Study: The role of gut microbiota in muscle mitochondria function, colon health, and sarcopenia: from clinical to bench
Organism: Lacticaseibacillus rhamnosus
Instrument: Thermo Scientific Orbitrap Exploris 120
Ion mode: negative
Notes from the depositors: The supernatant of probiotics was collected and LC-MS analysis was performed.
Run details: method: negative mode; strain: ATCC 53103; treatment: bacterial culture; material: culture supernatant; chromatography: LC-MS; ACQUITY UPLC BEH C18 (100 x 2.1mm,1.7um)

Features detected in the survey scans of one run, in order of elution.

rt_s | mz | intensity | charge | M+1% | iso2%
6 | 309.2 | 1.9e5 | - | - | -
6 | 256.2 | 9.3e4 | - | - | -
6 | 269.1 | 3.9e4 | - | - | -
8 | 496.9 | 6.9e3 | - | - | -
8 | 201.0 | 4.2e4 | - | - | -
8 | 207.0 | 4.0e4 | - | - | -
8 | 196.1 | 1.7e4 | - | - | -
8 | 518.8 | 6.1e3 | - | - | -
9 | 256.2 | 1.1e5 | - | - | -
9 | 434.9 | 1.6e4 | - | - | -
9 | 289.9 | 1.1e4 | - | - | -
10 | 347.0 | 8.8e4 | - | - | -
10 | 224.2 | 3.4e4 | - | - | -
10 | 248.1 | 1.6e4 | - | - | -
10 | 353.9 | 1.3e4 | - | - | -
10 | 440.9 | 8.8e3 | - | - | -
10 | 278.1 | 7.6e3 | - | - | -
11 | 205.2 | 3.7e4 | - | - | -
11 | 160.1 | 3.3e4 | - | - | -
11 | 328.2 | 2.3e4 | - | - | -
11 | 298.2 | 1.2e4 | - | - | -
11 | 242.1 | 1.5e4 | - | - | -
12 | 297.1 | 3.0e4 | - | - | -
13 | 296.1 | 4.3e4 | - | - | -
13 | 365.2 | 1.2e5 | - | - | -
14 | 377.1 | 1.1e6 | - | - | -
15 | 226.0 | 1.4e6 | - | - | -
15 | 473.3 | 1.0e6 | - | - | -
15 | 172.0 | 7.7e5 | - | - | -
15 | 255.2 | 7.3e5 | - | - | -
15 | 283.3 | 6.9e5 | - | - | -
15 | 80.0 | 5.3e5 | - | - | -
16 | 259.1 | 9.6e5 | - | - | -
16 | 230.1 | 1.4e6 | - | - | -
16 | 212.0 | 1.0e6 | - | - | -
16 | 447.1 | 4.7e5 | - | - | -
17 | 91.0 | 1.1e6 | - | - | -
18 | 180.0 | 1.5e6 | - | - | -
18 | 257.1 | 8.3e5 | - | - | -
18 | 321.2 | 5.9e5 | - | - | -
18 | 225.0 | 4.5e5 | - | - | -
18 | 373.0 | 3.3e5 | - | - | -
18 | 289.0 | 2.6e5 | - | - | -
18 | 1173.8 | 2.1e5 | - | - | -
18 | 399.0 | 6.3e5 | - | - | -
19 | 85.0 | 1.5e6 | - | - | -
19 | 250.1 | 7.2e5 | - | - | -
19 | 171.0 | 4.4e5 | - | - | -
20 | 248.1 | 1.5e6 | - | - | -
20 | 237.0 | 1.4e6 | - | - | -
20 | 251.0 | 1.1e6 | - | - | -
20 | 235.0 | 1.0e6 | - | - | -
20 | 276.1 | 1.0e6 | - | - | -
20 | 429.0 | 3.2e5 | - | - | -
20 | 273.1 | 1.5e5 | - | - | -
20 | 166.0 | 1.5e6 | - | - | -
20 | 214.1 | 1.4e6 | - | - | -
20 | 151.0 | 1.2e6 | - | - | -
20 | 269.2 | 1.1e6 | - | - | -
20 | 241.2 | 9.7e5 | - | - | -
20 | 307.2 | 9.0e5 | - | - | -
20 | 234.1 | 8.9e5 | - | - | -
20 | 150.1 | 8.7e5 | - | - | -
20 | 309.2 | 8.5e5 | - | - | -
20 | 170.1 | 8.2e5 | - | - | -
20 | 167.1 | 7.8e5 | - | - | -
20 | 129.1 | 7.6e5 | - | - | -
20 | 236.1 | 7.0e5 | - | - | -
20 | 340.1 | 6.7e5 | - | - | -
20 | 997.6 | 6.6e5 | - | - | -
20 | 953.6 | 5.1e5 | 1 | 45 | -
20 | 363.3 | 4.7e5 | - | - | -
20 | 208.1 | 3.7e5 | - | - | -
20 | 271.2 | 3.5e5 | - | - | -
20 | 366.2 | 3.4e5 | - | - | -
20 | 173.0 | 3.4e5 | - | - | -
20 | 909.5 | 3.3e5 | 1 | 57 | -
20 | 1086.7 | 3.2e5 | - | - | -
20 | 325.3 | 3.1e5 | - | - | -
20 | 138.0 | 2.9e5 | - | - | -
20 | 213.2 | 2.8e5 | - | - | -
20 | 327.2 | 2.3e5 | - | - | -
20 | 337.3 | 2.2e5 | - | - | -
20 | 77.0 | 1.3e5 | - | - | -
21 | 98.0 | 1.4e6 | 1 | 13 | -
21 | 210.0 | 9.1e5 | - | - | -
21 | 162.1 | 1.4e5 | - | - | -
22 | 197.1 | 1.0e6 | - | - | -
22 | 319.1 | 3.7e5 | - | - | -
22 | 736.4 | 1.8e5 | - | - | -
23 | 777.4 | 1.5e6 | 1 | 33 | -
23 | 601.3 | 1.4e6 | - | - | -
23 | 821.4 | 9.7e5 | 1 | 37 | 17
23 | 557.3 | 7.8e5 | 1 | 24 | -
23 | 149.0 | 6.6e5 | - | - | -
23 | 865.5 | 6.1e5 | 1 | 38 | -
23 | 649.4 | 5.0e5 | - | - | -
23 | 716.4 | 4.4e5 | 1 | 57 | -
23 | 672.3 | 3.8e5 | - | - | -
23 | 760.4 | 3.2e5 | - | - | -
